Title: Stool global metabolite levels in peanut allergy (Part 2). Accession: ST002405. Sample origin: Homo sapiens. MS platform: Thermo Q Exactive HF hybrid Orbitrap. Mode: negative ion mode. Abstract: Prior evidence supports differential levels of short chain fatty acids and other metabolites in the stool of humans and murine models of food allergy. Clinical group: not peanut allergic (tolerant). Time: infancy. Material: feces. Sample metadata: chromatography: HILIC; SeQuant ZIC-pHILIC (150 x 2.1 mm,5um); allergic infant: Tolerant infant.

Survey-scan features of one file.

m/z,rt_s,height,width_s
145.050,385,7.0e4,35
197.067,385,5.7e4,45
290.115,385,5.5e4,13
217.071,385,4.8e4,42
115.039,385,4.7e4,10
243.081,385,4.3e4,14
147.066,386,1.8e5,24
385.060,386,1.7e5,20
107.060,386,1.4e5,26
205.065,386,1.1e5,22
115.076,386,8.5e4,14
187.060,386,7.5e4,40
74.990,386,4.9e4,45
315.145,386,4.6e4,17
225.113,386,4.0e4,16
228.033,388,1.7e5,16
101.060,388,1.6e5,50
107.060,388,1.4e5,18
129.019,388,1.3e5,12
569.136,388,7.7e4,35
247.082,388,6.9e4,36
114.935,388,6.2e4,18
257.067,388,4.2e4,15
92.021,388,4.0e4,12
150.055,389,1.3e5,40
173.093,389,7.4e4,11
142.050,389,7.4e4,11
393.188,389,7.3e4,27
287.054,389,6.8e4,23
333.098,389,6.4e4,16
291.087,389,6.3e4,20
302.064,389,5.4e4,7
188.093,389,5.2e4,31
103.998,389,4.7e4,22
217.072,389,4.2e4,11
174.985,389,4.0e4,11
125.000,389,4.0e4,8
215.129,391,2.0e5,24
117.055,391,8.6e4,22
88.039,391,7.0e4,31
115.039,392,4.2e4,30
113.024,392,4.1e4,26
163.039,392,4.0e4,9
191.055,393,1.6e5,25
274.141,393,8.8e4,48
84.950,393,8.2e4,14
179.038,393,4.2e4,8
181.094,395,1.2e5,13
280.086,395,8.9e4,20
243.087,395,6.2e4,28
159.029,395,5.3e4,19
497.092,395,4.7e4,14
251.078,395,4.2e4,19
93.000,396,7.6e4,23
145.050,396,5.1e4,20
235.075,398,1.6e5,24
191.056,398,1.3e5,23
143.107,398,1.3e5,66
173.045,398,1.1e5,29
87.030,398,8.8e4,8
206.996,398,7.7e4,20
107.049,398,7.3e4,14
173.081,398,7.3e4,21
208.061,398,4.1e4,20
93.033,399,2.2e5,68
121.029,399,2.1e5,23
238.072,399,1.4e5,19
87.059,399,1.2e5,18
142.050,399,8.2e4,13
115.076,399,8.1e4,20
143.071,399,6.7e4,44
163.040,399,6.1e4,10
580.155,399,5.3e4,18
227.129,399,4.6e4,30
385.257,399,4.3e4,11
151.040,401,1.0e5,15
135.045,401,6.2e4,21
176.071,401,4.3e4,19
144.066,403,1.8e5,24
196.028,403,1.6e5,17
181.006,403,1.3e5,23
281.114,403,6.6e4,36
327.024,403,4.6e4,14
187.072,404,2.8e5,18
191.019,404,1.2e5,17
167.034,404,7.3e4,23
425.120,404,6.7e4,11
210.126,404,6.7e4,30
201.087,404,5.3e4,21
215.103,406,2.0e5,125
223.064,406,5.2e4,28
147.029,406,4.5e4,32
131.034,406,4.4e4,23
321.083,407,2.5e5,26
234.098,407,5.1e4,23
131.034,407,4.3e4,26
175.061,409,1.6e5,32
177.040,409,6.1e4,26
142.050,409,5.8e4,12
137.024,409,4.9e4,26
477.129,409,4.1e4,26
203.056,410,1.4e5,27
216.087,410,5.8e4,36
123.901,412,6.9e4,47
435.112,412,5.5e4,25
237.097,412,4.0e4,24
131.071,413,6.9e4,10
171.138,413,5.3e4,43
143.071,413,4.7e4,15
130.087,414,1.5e5,17
115.076,414,8.3e4,30
265.044,414,4.7e4,19
110.998,414,4.7e4,19
85.028,416,1.7e5,12
209.056,416,4.5e4,20
214.127,416,4.1e4,24
89.039,418,2.4e5,8
476.126,418,2.3e5,30
185.093,418,1.9e5,106
253.130,418,1.7e5,27
116.071,418,1.2e5,26
111.008,418,9.0e4,24
147.044,418,7.9e4,7
91.039,418,7.6e4,5
245.139,418,7.3e4,14
349.161,418,5.8e4,32
404.131,418,5.4e4,16
218.103,419,2.6e5,6
164.032,419,2.0e5,18
131.071,419,1.6e5,10
164.035,419,1.3e5,14
96.969,419,1.1e5,43
206.049,419,9.0e4,9
308.110,419,6.3e4,19
276.102,419,5.9e4,35
171.139,419,5.0e4,10
100.040,419,4.5e4,27
129.091,419,3.9e4,16
245.078,421,2.3e5,18
130.087,421,2.1e5,10
139.051,421,2.0e5,17
164.034,421,1.9e5,16
304.151,421,1.4e5,29
168.066,421,1.2e5,20
447.173,421,1.2e5,12
287.150,421,1.0e5,30
206.049,421,9.7e4,25
408.141,421,9.0e4,12
305.117,421,8.2e4,21
171.587,421,6.8e4,28
143.034,421,6.7e4,15
154.050,421,6.6e4,11
290.114,421,6.2e4,24
88.039,421,5.7e4,32
97.029,421,5.3e4,6
213.113,421,5.1e4,28
129.055,421,4.6e4,19
125.035,421,4.3e4,27
149.027,421,4.3e4,13
300.349,421,4.1e4,11
344.183,422,2.1e5,33
204.981,422,1.2e5,15
324.023,422,1.0e5,20
202.108,422,9.2e4,26
92.021,422,5.7e4,12
254.067,422,5.6e4,19
308.073,422,5.0e4,10
201.051,422,4.8e4,10
191.092,422,4.6e4,18
106.052,422,4.5e4,13
165.068,422,4.3e4,12
487.167,422,4.0e4,29
188.092,424,2.0e5,28
290.144,424,1.1e5,23
90.970,424,9.9e4,15
176.055,424,6.5e4,21
231.051,424,5.9e4,15
92.020,424,5.8e4,16
271.155,424,5.7e4,24
735.219,424,5.4e4,24
201.077,424,5.0e4,7
98.024,424,4.8e4,38
171.066,424,4.8e4,18
323.098,424,4.4e4,12
118.058,425,1.2e5,12
115.039,425,6.0e4,17
189.040,425,5.7e4,24
114.935,425,5.3e4,27
100.039,425,4.9e4,19
121.028,427,1.1e5,40
355.135,427,8.8e4,19
216.051,428,6.9e4,22
176.071,428,6.4e4,27
311.109,428,5.3e4,16
253.083,428,5.0e4,16
197.045,428,4.9e4,26
277.093,428,4.8e4,14
263.077,428,4.6e4,12
188.045,428,4.5e4,10
219.031,428,4.5e4,17
